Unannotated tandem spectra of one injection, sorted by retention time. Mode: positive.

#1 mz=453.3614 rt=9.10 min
m/z 95.085 | 24; 109.100 | 25; 123.116 | 26; 137.133 | 22; 147.114 | 28; 175.012 | 24; 179.178 | 33; 185.133 | 25; 189.162 | 24; 191.180 | 29; 203.179 | 54; 213.159 | 20; 255.211 | 32; 257.244 | 18; 259.165 | 19; 263.201 | 22; 273.182 | 25; 303.238 | 22; 393.351 | 100; 394.356 | 25; 413.269 | 22; 422.343 | 21

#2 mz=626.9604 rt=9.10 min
m/z 115.111 | 55; 117.090 | 43; 173.153 | 100; 174.156 | 47; 175.132 | 38; 231.193 | 46; 233.171 | 42; 243.178 | 31; 269.725 | 44; 272.194 | 23; 272.697 | 25; 289.236 | 28; 291.217 | 20; 298.735 | 26; 299.245 | 25; 327.760 | 27; 330.240 | 21; 347.273 | 19; 405.317 | 22; 429.285 | 18; 442.290 | 18; 538.429 | 24

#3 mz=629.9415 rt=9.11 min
m/z 115.113 | 24; 117.090 | 30; 173.153 | 49; 174.156 | 11; 231.194 | 43; 233.171 | 28; 243.172 | 24; 250.200 | 11; 269.718 | 18; 270.224 | 28; 272.194 | 43; 289.231 | 18; 298.739 | 35; 327.761 | 29; 330.238 | 21; 336.765 | 15; 347.280 | 13; 405.319 | 15; 411.363 | 20; 626.977 | 65; 627.477 | 100; 627.972 | 67

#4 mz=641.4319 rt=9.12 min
m/z 115.112 | 6; 117.091 | 3; 173.152 | 6; 175.132 | 2; 214.153 | 4; 231.194 | 4; 243.175 | 4; 272.196 | 4; 301.212 | 2; 301.729 | 2; 372.240 | 2; 411.359 | 3; 412.367 | 2; 427.304 | 2; 429.283 | 3; 605.466 | 2; 629.453 | 4; 629.949 | 10; 637.966 | 90; 638.468 | 100; 638.969 | 60; 639.467 | 17

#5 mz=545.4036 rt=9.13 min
m/z 107.082 | 69; 136.114 | 86; 139.078 | 72; 163.114 | 55; 169.071 | 65; 193.160 | 65; 207.172 | 100; 229.013 | 79; 243.235 | 65; 247.167 | 76; 261.144 | 65; 270.221 | 65; 285.850 | 79; 299.252 | 55; 337.099 | 65; 391.210 | 69; 411.365 | 72; 479.373 | 72; 526.418 | 65; 542.375 | 72; 543.387 | 79; 543.508 | 86

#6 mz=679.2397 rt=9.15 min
m/z 93.078 | 5; 105.036 | 9; 121.102 | 5; 123.118 | 5; 213.137 | 5; 233.129 | 5; 233.168 | 6; 265.117 | 6; 267.160 | 6; 316.228 | 5; 327.071 | 6; 337.104 | 65; 338.106 | 16; 365.134 | 100; 365.793 | 6; 366.137 | 22; 383.135 | 7; 495.274 | 6; 596.226 | 6; 676.485 | 7; 677.451 | 12; 677.465 | 9

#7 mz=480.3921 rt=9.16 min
m/z 91.058 | 5; 97.025 | 6; 105.068 | 8; 106.073 | 5; 107.085 | 5; 109.059 | 5; 111.043 | 30; 133.098 | 8; 134.101 | 5; 135.080 | 6; 141.113 | 17; 146.069 | 9; 161.096 | 20; 162.097 | 7; 164.965 | 5; 173.989 | 5; 175.946 | 5; 177.088 | 5; 179.105 | 100; 180.111 | 6; 337.102 | 9; 466.366 | 5

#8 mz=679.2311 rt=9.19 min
m/z 141.113 | 10; 157.124 | 5; 233.177 | 8; 241.193 | 6; 251.049 | 5; 272.185 | 6; 299.234 | 5; 321.250 | 5; 337.103 | 50; 338.106 | 17; 339.104 | 7; 339.209 | 5; 349.231 | 5; 365.133 | 100; 366.136 | 27; 367.139 | 7; 383.143 | 9; 493.382 | 6; 663.447 | 14; 675.531 | 7; 676.467 | 8; 677.489 | 12

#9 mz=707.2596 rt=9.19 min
m/z 99.076 | 5; 175.140 | 6; 195.124 | 4; 213.164 | 4; 251.184 | 5; 272.156 | 5; 285.084 | 5; 330.723 | 6; 351.214 | 4; 351.863 | 5; 364.250 | 5; 365.134 | 100; 366.136 | 25; 367.142 | 6; 373.318 | 6; 416.299 | 5; 468.382 | 5; 473.859 | 5; 491.668 | 6; 661.559 | 5; 704.503 | 6; 705.524 | 6

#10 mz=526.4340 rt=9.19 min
m/z 99.044 | 9; 133.101 | 15; 148.118 | 9; 149.132 | 9; 153.088 | 8; 159.117 | 14; 165.062 | 9; 193.122 | 36; 211.131 | 100; 211.183 | 8; 212.135 | 22; 223.137 | 10; 228.164 | 11; 230.115 | 9; 239.238 | 10; 243.141 | 9; 251.162 | 15; 262.817 | 9; 379.924 | 9; 507.443 | 10; 509.397 | 9; 523.703 | 9

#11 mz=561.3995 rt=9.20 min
m/z 126.065 | 25; 179.178 | 28; 181.065 | 26; 227.169 | 21; 241.184 | 24; 244.944 | 22; 247.089 | 21; 280.267 | 21; 300.966 | 21; 308.288 | 22; 324.287 | 37; 326.970 | 25; 337.097 | 37; 365.128 | 33; 369.789 | 21; 383.198 | 22; 383.351 | 25; 414.245 | 24; 436.771 | 21; 512.759 | 24; 523.432 | 37; 559.401 | 100

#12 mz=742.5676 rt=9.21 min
m/z 103.073 | 11; 119.086 | 14; 233.183 | 14; 233.208 | 12; 246.118 | 10; 262.250 | 46; 302.247 | 10; 309.217 | 10; 311.287 | 13; 337.103 | 12; 405.307 | 11; 544.506 | 17; 546.509 | 11; 562.513 | 60; 563.522 | 12; 564.527 | 11; 599.264 | 10; 721.541 | 10; 724.567 | 100; 725.578 | 40; 726.567 | 29; 740.885 | 12

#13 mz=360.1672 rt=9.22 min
m/z 105.033 | 27; 107.962 | 2; 162.969 | 2; 163.075 | 100; 164.077 | 12; 165.081 | 2; 279.230 | 2; 291.159 | 2; 342.284 | 2; 343.135 | 2; 344.170 | 2; 358.370 | 2

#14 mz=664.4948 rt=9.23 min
m/z 145.102 | 32; 168.111 | 33; 173.154 | 52; 175.130 | 72; 203.173 | 28; 217.086 | 28; 233.173 | 72; 243.170 | 28; 261.112 | 29; 327.772 | 32; 337.103 | 35; 338.108 | 28; 365.137 | 51; 423.281 | 36; 473.011 | 38; 560.407 | 31; 655.997 | 100; 656.496 | 67; 659.461 | 48; 661.481 | 52; 662.134 | 45; 662.499 | 42

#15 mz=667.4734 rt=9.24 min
m/z 105.069 | 8; 115.111 | 13; 117.090 | 15; 173.152 | 21; 175.134 | 8; 201.166 | 8; 231.191 | 13; 250.209 | 8; 277.134 | 8; 297.284 | 8; 301.215 | 9; 338.119 | 8; 369.261 | 8; 393.224 | 13; 439.209 | 8; 635.531 | 9; 655.995 | 10; 656.495 | 22; 657.001 | 12; 664.510 | 100; 665.008 | 65; 665.507 | 50

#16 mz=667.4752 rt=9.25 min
m/z 173.151 | 9; 175.128 | 11; 214.153 | 5; 231.189 | 7; 270.224 | 5; 289.241 | 5; 327.759 | 7; 337.789 | 5; 365.131 | 7; 371.220 | 6; 633.465 | 5; 638.295 | 5; 655.996 | 7; 656.499 | 10; 656.985 | 7; 658.969 | 6; 664.139 | 5; 664.441 | 7; 664.509 | 100; 664.923 | 5; 665.010 | 79; 665.510 | 66

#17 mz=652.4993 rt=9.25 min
m/z 145.096 | 7; 149.097 | 6; 154.091 | 6; 173.154 | 10; 175.145 | 6; 191.145 | 6; 214.155 | 7; 217.177 | 7; 226.133 | 6; 235.143 | 6; 235.167 | 9; 267.157 | 11; 337.103 | 100; 338.108 | 19; 361.231 | 29; 362.240 | 10; 379.249 | 14; 380.254 | 8; 382.330 | 7; 411.360 | 23; 650.503 | 9; 652.508 | 24

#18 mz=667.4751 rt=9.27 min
m/z 115.110 | 5; 117.090 | 10; 157.122 | 3; 173.153 | 18; 174.152 | 3; 175.134 | 5; 231.194 | 6; 233.175 | 3; 255.151 | 3; 349.260 | 3; 365.137 | 3; 386.310 | 3; 655.996 | 18; 656.498 | 12; 656.995 | 4; 657.502 | 5; 658.478 | 3; 659.474 | 3; 664.511 | 100; 665.012 | 85; 665.303 | 3; 665.513 | 48

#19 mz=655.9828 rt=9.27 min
m/z 117.089 | 15; 173.152 | 39; 209.114 | 12; 231.196 | 20; 291.213 | 11; 298.738 | 22; 313.279 | 11; 327.760 | 22; 330.756 | 12; 337.102 | 20; 338.108 | 17; 339.114 | 11; 349.259 | 13; 359.257 | 17; 361.239 | 13; 380.256 | 17; 405.320 | 13; 411.360 | 100; 412.366 | 30; 652.507 | 23; 653.488 | 21; 654.443 | 17

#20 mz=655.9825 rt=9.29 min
m/z 115.111 | 58; 117.090 | 54; 173.153 | 100; 175.132 | 36; 231.194 | 29; 243.177 | 31; 269.719 | 65; 272.195 | 37; 289.238 | 29; 298.742 | 24; 301.216 | 34; 327.758 | 34; 337.107 | 50; 338.105 | 70; 339.108 | 26; 361.239 | 30; 379.246 | 46; 401.228 | 98; 411.356 | 52; 533.389 | 24; 653.481 | 33; 654.003 | 29

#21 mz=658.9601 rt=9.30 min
m/z 115.110 | 24; 117.088 | 14; 141.130 | 10; 173.155 | 29; 175.133 | 10; 231.194 | 12; 243.173 | 17; 250.907 | 10; 261.201 | 12; 269.720 | 20; 298.739 | 14; 307.245 | 13; 327.754 | 19; 328.260 | 12; 330.246 | 12; 401.231 | 26; 429.289 | 9; 444.856 | 9; 563.884 | 12; 655.995 | 54; 656.497 | 100; 657.003 | 40

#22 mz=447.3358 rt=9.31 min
m/z 93.034 | 5; 107.968 | 10; 121.030 | 10; 123.083 | 6; 137.059 | 6; 139.965 | 6; 141.163 | 27; 143.014 | 5; 149.023 | 100; 150.024 | 19; 166.116 | 6; 167.034 | 51; 168.036 | 8; 175.148 | 6; 192.936 | 5; 195.127 | 7; 205.111 | 6; 293.031 | 6; 316.175 | 5; 365.138 | 8; 404.810 | 6; 429.262 | 6

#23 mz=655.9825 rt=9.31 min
m/z 115.110 | 31; 117.089 | 31; 159.136 | 19; 173.153 | 100; 174.157 | 15; 175.132 | 17; 231.197 | 52; 233.176 | 30; 243.176 | 25; 269.720 | 24; 272.198 | 21; 272.696 | 13; 289.237 | 24; 298.739 | 21; 301.217 | 31; 327.763 | 20; 337.106 | 14; 338.108 | 23; 379.251 | 18; 401.233 | 33; 601.423 | 19; 652.510 | 20

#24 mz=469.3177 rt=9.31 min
m/z 130.156 | 69; 175.011 | 63; 187.053 | 54; 189.005 | 54; 200.200 | 63; 241.162 | 69; 283.182 | 57; 285.284 | 54; 329.165 | 49; 337.106 | 57; 381.802 | 66; 451.370 | 100; 451.418 | 60; 453.355 | 66; 466.148 | 54; 466.385 | 46; 467.165 | 54; 467.234 | 60

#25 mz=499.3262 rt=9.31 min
m/z 97.066 | 27; 107.082 | 30; 111.118 | 33; 123.944 | 39; 128.094 | 32; 140.957 | 29; 143.071 | 56; 155.127 | 30; 161.076 | 32; 163.076 | 29; 173.154 | 33; 177.127 | 29; 195.127 | 29; 221.076 | 32; 226.959 | 29; 323.331 | 35; 366.141 | 30; 377.316 | 30; 465.393 | 47; 466.397 | 24; 483.398 | 100; 496.370 | 35

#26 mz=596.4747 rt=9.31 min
m/z 125.095 | 13; 151.107 | 9; 153.090 | 12; 153.127 | 9; 167.106 | 10; 183.098 | 25; 195.098 | 19; 207.131 | 11; 213.109 | 14; 252.266 | 6; 259.168 | 6; 275.165 | 6; 277.177 | 44; 278.181 | 9; 294.169 | 6; 295.189 | 100; 296.190 | 25; 297.192 | 6; 323.220 | 8; 411.358 | 10; 422.353 | 7; 593.443 | 9

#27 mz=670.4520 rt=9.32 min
m/z 115.110 | 4; 173.152 | 8; 175.131 | 2; 214.154 | 2; 243.173 | 5; 272.194 | 4; 301.218 | 4; 330.236 | 2; 365.131 | 2; 371.239 | 3; 429.289 | 3; 475.839 | 2; 543.383 | 2; 658.476 | 3; 658.976 | 3; 659.472 | 4; 666.496 | 2; 666.556 | 2; 666.987 | 82; 667.490 | 100; 667.991 | 47; 668.489 | 14

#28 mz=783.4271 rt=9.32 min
m/z 121.095 | 6; 141.109 | 8; 177.090 | 5; 204.155 | 5; 243.192 | 6; 245.186 | 7; 277.197 | 6; 289.255 | 6; 291.118 | 6; 330.243 | 6; 337.103 | 100; 338.105 | 29; 339.120 | 16; 365.130 | 6; 406.360 | 6; 463.357 | 6; 469.326 | 8; 470.352 | 7; 471.270 | 5; 540.437 | 5; 622.541 | 6; 729.553 | 6

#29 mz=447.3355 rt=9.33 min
m/z 141.162 | 14; 142.166 | 6; 147.121 | 5; 149.023 | 100; 150.027 | 6; 151.021 | 5; 151.092 | 5; 163.907 | 5; 167.033 | 76; 168.049 | 4; 192.938 | 5; 203.128 | 7; 237.009 | 5; 307.182 | 7; 365.137 | 6; 375.249 | 6; 405.342 | 7; 413.377 | 5; 429.328 | 5; 433.345 | 5; 444.357 | 5; 445.360 | 8

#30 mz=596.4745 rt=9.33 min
m/z 107.086 | 6; 125.056 | 7; 142.121 | 6; 149.097 | 11; 169.084 | 6; 177.085 | 6; 183.103 | 9; 195.102 | 25; 196.103 | 8; 213.112 | 9; 214.128 | 6; 259.163 | 8; 260.175 | 9; 277.179 | 18; 278.184 | 9; 293.175 | 10; 295.188 | 100; 296.192 | 14; 297.197 | 6; 411.352 | 7; 467.365 | 7; 593.436 | 11

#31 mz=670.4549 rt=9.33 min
m/z 115.110 | 6; 173.152 | 10; 214.156 | 5; 233.175 | 2; 243.176 | 4; 330.238 | 2; 371.238 | 4; 387.269 | 2; 485.339 | 3; 504.365 | 2; 543.385 | 2; 601.423 | 2; 658.469 | 5; 658.972 | 8; 659.475 | 5; 666.505 | 2; 666.660 | 2; 666.988 | 78; 667.490 | 100; 667.989 | 49; 668.142 | 2; 668.490 | 21

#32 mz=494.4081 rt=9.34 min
m/z 91.054 | 3; 99.044 | 12; 101.059 | 5; 105.033 | 9; 105.069 | 15; 131.084 | 5; 133.065 | 4; 133.100 | 24; 141.069 | 6; 147.115 | 7; 157.101 | 4; 163.076 | 17; 174.980 | 3; 175.110 | 16; 176.113 | 6; 193.123 | 100; 194.127 | 13; 239.147 | 5; 297.279 | 19; 298.280 | 12; 449.382 | 4; 479.412 | 5

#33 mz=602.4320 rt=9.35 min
m/z 107.048 | 8; 107.085 | 8; 123.081 | 4; 133.102 | 5; 141.071 | 3; 143.081 | 3; 146.105 | 3; 149.131 | 3; 157.106 | 5; 163.117 | 3; 171.115 | 5; 185.138 | 3; 189.122 | 3; 197.132 | 6; 281.230 | 5; 317.167 | 5; 318.177 | 10; 319.173 | 3; 411.360 | 100; 412.362 | 50; 413.367 | 7; 599.469 | 6

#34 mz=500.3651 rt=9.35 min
m/z 107.962 | 39; 133.104 | 41; 141.112 | 35; 154.096 | 47; 167.107 | 45; 171.096 | 45; 215.104 | 100; 240.268 | 43; 243.937 | 39; 250.895 | 45; 277.919 | 35; 285.854 | 39; 313.163 | 45; 320.809 | 39; 335.269 | 49; 365.139 | 47; 366.131 | 41; 457.441 | 41

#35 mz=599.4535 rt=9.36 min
m/z 121.099 | 3; 133.098 | 3; 135.112 | 4; 157.103 | 3; 158.106 | 3; 167.109 | 3; 195.099 | 3; 213.115 | 5; 215.179 | 2; 239.171 | 3; 253.194 | 3; 259.167 | 3; 277.179 | 3; 279.193 | 4; 281.211 | 2; 295.188 | 16; 296.189 | 6; 297.197 | 3; 317.173 | 8; 411.361 | 100; 412.364 | 39; 413.368 | 6

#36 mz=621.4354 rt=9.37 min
m/z 107.086 | 10; 108.088 | 8; 117.086 | 8; 123.081 | 10; 161.102 | 8; 203.145 | 8; 221.141 | 8; 227.201 | 27; 228.207 | 13; 229.190 | 8; 254.926 | 9; 255.098 | 8; 295.189 | 23; 305.210 | 14; 340.188 | 11; 413.365 | 12; 589.538 | 9; 591.482 | 8; 603.464 | 11; 619.452 | 21; 619.508 | 14; 621.444 | 100

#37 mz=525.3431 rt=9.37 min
m/z 109.064 | 62; 109.099 | 56; 153.087 | 59; 163.073 | 51; 175.093 | 72; 193.113 | 77; 218.192 | 67; 240.237 | 54; 271.173 | 59; 271.248 | 56; 285.242 | 54; 329.160 | 56; 355.186 | 56; 428.398 | 54; 481.298 | 54; 493.431 | 54; 500.850 | 51; 506.464 | 74; 507.460 | 62; 511.455 | 62; 523.557 | 97; 523.589 | 100

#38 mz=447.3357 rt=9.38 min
m/z 100.905 | 3; 101.018 | 3; 102.066 | 3; 121.028 | 8; 125.096 | 3; 140.173 | 3; 141.162 | 8; 145.965 | 3; 149.023 | 100; 149.054 | 3; 150.027 | 12; 151.023 | 3; 167.033 | 34; 168.037 | 5; 192.942 | 3; 193.088 | 3; 251.043 | 3; 258.248 | 3; 307.187 | 4; 365.142 | 4; 445.117 | 3; 445.358 | 4

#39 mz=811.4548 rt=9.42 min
m/z 117.086 | 7; 173.151 | 8; 212.999 | 7; 334.237 | 8; 341.193 | 7; 344.979 | 7; 348.767 | 7; 359.169 | 7; 365.135 | 100; 366.134 | 14; 367.145 | 12; 368.143 | 7; 417.798 | 7; 417.977 | 8; 425.354 | 8; 529.370 | 7; 602.321 | 7; 621.412 | 7; 715.541 | 7; 801.621 | 9; 808.625 | 9; 809.065 | 8

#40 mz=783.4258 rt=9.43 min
m/z 107.086 | 9; 115.078 | 10; 117.090 | 8; 127.077 | 15; 127.110 | 9; 137.129 | 9; 257.086 | 8; 260.916 | 9; 263.095 | 9; 275.152 | 8; 277.923 | 8; 291.228 | 10; 337.102 | 100; 338.105 | 28; 339.118 | 16; 365.126 | 19; 366.136 | 11; 483.363 | 11; 553.897 | 10; 628.843 | 12; 779.583 | 9; 781.651 | 14

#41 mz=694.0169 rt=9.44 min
m/z 123.085 | 51; 127.074 | 59; 155.097 | 61; 173.153 | 69; 243.139 | 53; 267.160 | 100; 279.234 | 69; 287.183 | 51; 337.107 | 61; 337.235 | 53; 351.121 | 65; 366.137 | 55; 377.220 | 65; 458.666 | 49; 686.027 | 53; 686.542 | 55; 687.996 | 86; 690.531 | 67; 691.455 | 69; 691.547 | 86; 692.021 | 53; 692.501 | 98

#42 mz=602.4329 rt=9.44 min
m/z 107.969 | 24; 133.085 | 23; 227.124 | 21; 234.165 | 22; 265.098 | 22; 279.234 | 21; 280.205 | 22; 291.118 | 21; 296.191 | 28; 306.838 | 21; 315.158 | 21; 317.171 | 100; 318.172 | 27; 329.117 | 24; 365.124 | 26; 414.379 | 21; 427.407 | 22; 463.371 | 23; 515.763 | 24; 599.419 | 41; 599.470 | 52; 600.462 | 45

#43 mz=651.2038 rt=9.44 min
m/z 137.094 | 6; 139.106 | 8; 141.114 | 5; 161.130 | 6; 191.099 | 5; 199.091 | 7; 205.119 | 5; 223.142 | 5; 279.156 | 7; 323.289 | 5; 337.104 | 100; 338.106 | 22; 339.112 | 12; 343.234 | 6; 361.236 | 19; 362.240 | 9; 379.250 | 43; 380.253 | 8; 400.263 | 6; 582.750 | 6; 647.497 | 6; 649.461 | 11

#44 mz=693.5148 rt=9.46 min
m/z 115.112 | 45; 117.091 | 98; 173.156 | 85; 174.163 | 37; 214.161 | 34; 231.192 | 54; 368.273 | 37; 379.150 | 33; 381.105 | 38; 385.838 | 33; 395.242 | 41; 413.287 | 39; 605.369 | 37; 685.010 | 87; 685.518 | 49; 687.487 | 51; 688.504 | 41; 690.047 | 55; 690.532 | 59; 691.452 | 65; 691.509 | 100; 692.007 | 49

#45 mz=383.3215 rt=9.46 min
m/z 107.052 | 40; 107.966 | 38; 111.112 | 42; 128.065 | 38; 129.984 | 45; 145.109 | 38; 157.099 | 35; 162.908 | 42; 184.889 | 38; 197.788 | 40; 244.089 | 36; 244.216 | 38; 266.901 | 35; 275.090 | 44; 286.241 | 35; 369.227 | 53; 381.105 | 100

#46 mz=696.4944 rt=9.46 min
m/z 115.111 | 11; 117.089 | 6; 173.153 | 18; 231.198 | 6; 233.172 | 6; 365.143 | 6; 369.262 | 6; 371.236 | 5; 379.301 | 5; 381.107 | 5; 428.303 | 5; 567.317 | 5; 679.498 | 6; 685.015 | 12; 685.518 | 11; 693.451 | 6; 693.531 | 100; 694.034 | 84; 694.121 | 5; 694.227 | 5; 694.449 | 6; 694.533 | 38

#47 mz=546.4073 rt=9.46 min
m/z 107.047 | 30; 129.054 | 30; 149.098 | 22; 183.198 | 22; 185.942 | 22; 193.105 | 27; 209.187 | 24; 211.134 | 26; 219.127 | 23; 227.106 | 22; 233.115 | 100; 234.114 | 23; 239.043 | 24; 251.042 | 25; 252.854 | 24; 263.158 | 25; 277.214 | 25; 326.342 | 28; 404.335 | 24; 485.363 | 25; 543.388 | 52; 544.276 | 28

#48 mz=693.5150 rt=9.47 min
m/z 99.080 | 33; 115.113 | 40; 117.090 | 98; 159.137 | 33; 173.152 | 100; 175.135 | 38; 231.195 | 56; 233.170 | 66; 298.740 | 32; 327.766 | 36; 359.261 | 33; 381.106 | 30; 393.219 | 32; 488.311 | 30; 567.320 | 42; 679.443 | 63; 685.018 | 98; 685.518 | 83; 687.490 | 50; 687.998 | 61; 691.517 | 80; 691.618 | 38

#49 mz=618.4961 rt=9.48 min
m/z 91.054 | 8; 105.068 | 4; 107.090 | 6; 133.099 | 4; 141.113 | 5; 144.097 | 5; 145.101 | 8; 147.118 | 9; 147.142 | 5; 157.096 | 5; 159.117 | 5; 193.086 | 5; 203.188 | 7; 213.162 | 5; 229.196 | 5; 283.235 | 5; 295.192 | 6; 299.203 | 5; 311.294 | 7; 395.365 | 100; 396.368 | 41; 616.465 | 6

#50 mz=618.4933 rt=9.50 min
m/z 107.085 | 8; 119.086 | 19; 121.100 | 8; 122.097 | 8; 123.083 | 8; 137.093 | 9; 151.111 | 8; 157.103 | 9; 187.113 | 8; 188.090 | 9; 214.170 | 8; 289.283 | 9; 327.312 | 9; 395.366 | 100; 396.114 | 9; 396.370 | 39; 397.373 | 11; 406.882 | 9; 411.357 | 12; 463.388 | 12; 577.439 | 9; 612.453 | 8

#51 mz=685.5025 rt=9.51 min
m/z 115.112 | 40; 117.090 | 72; 173.152 | 100; 174.156 | 23; 231.195 | 57; 232.195 | 43; 251.185 | 18; 269.715 | 50; 270.226 | 17; 298.734 | 26; 309.228 | 20; 327.763 | 28; 330.231 | 19; 337.248 | 18; 385.813 | 22; 401.234 | 19; 403.232 | 32; 543.395 | 18; 645.452 | 19; 682.481 | 16; 682.529 | 21; 683.484 | 19

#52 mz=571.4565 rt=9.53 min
m/z 142.079 | 5; 163.155 | 6; 181.890 | 4; 184.884 | 5; 187.148 | 5; 194.123 | 4; 195.133 | 5; 202.166 | 4; 211.148 | 5; 221.153 | 4; 229.196 | 5; 280.228 | 5; 287.281 | 5; 315.200 | 5; 337.103 | 11; 411.360 | 100; 412.365 | 35; 413.362 | 7; 509.985 | 5; 537.995 | 5; 568.439 | 6; 569.442 | 9

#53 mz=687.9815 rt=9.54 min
m/z 115.111 | 28; 117.090 | 23; 173.152 | 37; 174.155 | 36; 175.134 | 17; 231.199 | 13; 233.176 | 19; 243.181 | 16; 249.203 | 15; 250.205 | 20; 270.218 | 24; 272.196 | 19; 298.741 | 35; 327.761 | 19; 330.738 | 16; 403.243 | 13; 519.388 | 11; 598.943 | 11; 685.017 | 100; 685.444 | 12; 685.513 | 60; 686.018 | 56

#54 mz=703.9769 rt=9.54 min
m/z 115.072 | 3; 115.113 | 11; 117.019 | 3; 151.144 | 3; 155.124 | 5; 173.151 | 5; 253.215 | 3; 268.856 | 4; 301.215 | 3; 330.738 | 3; 343.156 | 7; 351.214 | 4; 365.135 | 100; 366.138 | 6; 403.248 | 5; 498.021 | 4; 699.992 | 7; 700.500 | 9; 700.859 | 6; 701.482 | 8; 701.522 | 11; 702.177 | 6

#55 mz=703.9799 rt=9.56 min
m/z 107.970 | 6; 111.081 | 4; 115.113 | 6; 163.074 | 8; 174.179 | 5; 251.213 | 5; 271.147 | 5; 307.155 | 4; 337.102 | 7; 345.204 | 4; 365.135 | 100; 366.138 | 13; 524.709 | 4; 695.180 | 5; 699.995 | 7; 700.274 | 5; 700.493 | 12; 700.870 | 7; 701.200 | 6; 701.492 | 14; 701.562 | 10; 702.181 | 5

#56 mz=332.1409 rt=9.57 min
m/z 105.033 | 28; 106.036 | 10; 109.111 | 6; 148.942 | 5; 149.059 | 100; 150.063 | 17; 279.197 | 6

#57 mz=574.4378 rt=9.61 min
m/z 105.065 | 41; 107.967 | 37; 137.138 | 43; 166.088 | 47; 237.220 | 43; 252.962 | 41; 261.141 | 100; 311.926 | 43; 337.101 | 90; 365.144 | 43; 366.143 | 39; 367.796 | 39; 483.502 | 57; 497.460 | 53

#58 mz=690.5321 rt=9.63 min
m/z 115.112 | 71; 117.092 | 58; 173.153 | 85; 175.135 | 55; 225.109 | 33; 231.195 | 87; 233.175 | 90; 255.161 | 34; 319.186 | 35; 371.247 | 38; 385.802 | 38; 563.430 | 40; 573.452 | 35; 660.476 | 35; 674.705 | 31; 685.018 | 74; 685.529 | 100; 686.023 | 44; 687.508 | 67; 688.522 | 44; 688.996 | 41; 690.529 | 86

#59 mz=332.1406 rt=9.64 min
m/z 105.033 | 15; 106.038 | 2; 107.966 | 4; 129.984 | 2; 139.073 | 2; 149.059 | 100; 150.062 | 15; 151.073 | 2; 162.995 | 2; 193.188 | 2; 263.230 | 2; 277.184 | 2; 310.179 | 2; 313.156 | 2; 323.074 | 2

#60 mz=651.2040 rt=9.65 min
m/z 81.019 | 3; 107.968 | 2; 109.099 | 3; 115.111 | 3; 131.079 | 2; 217.033 | 3; 254.076 | 2; 261.105 | 3; 263.098 | 2; 281.240 | 2; 303.199 | 2; 306.173 | 3; 318.112 | 3; 337.103 | 100; 338.105 | 19; 338.338 | 3; 339.106 | 11; 339.245 | 2; 365.137 | 8; 377.228 | 3; 648.371 | 3; 648.503 | 3

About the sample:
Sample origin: Homo sapiens
Acquired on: maXis
Study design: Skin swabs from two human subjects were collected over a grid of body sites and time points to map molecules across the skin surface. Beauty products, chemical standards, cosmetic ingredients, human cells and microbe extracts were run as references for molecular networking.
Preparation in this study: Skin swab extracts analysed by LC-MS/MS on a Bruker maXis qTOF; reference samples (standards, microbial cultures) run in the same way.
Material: skin swab
Title: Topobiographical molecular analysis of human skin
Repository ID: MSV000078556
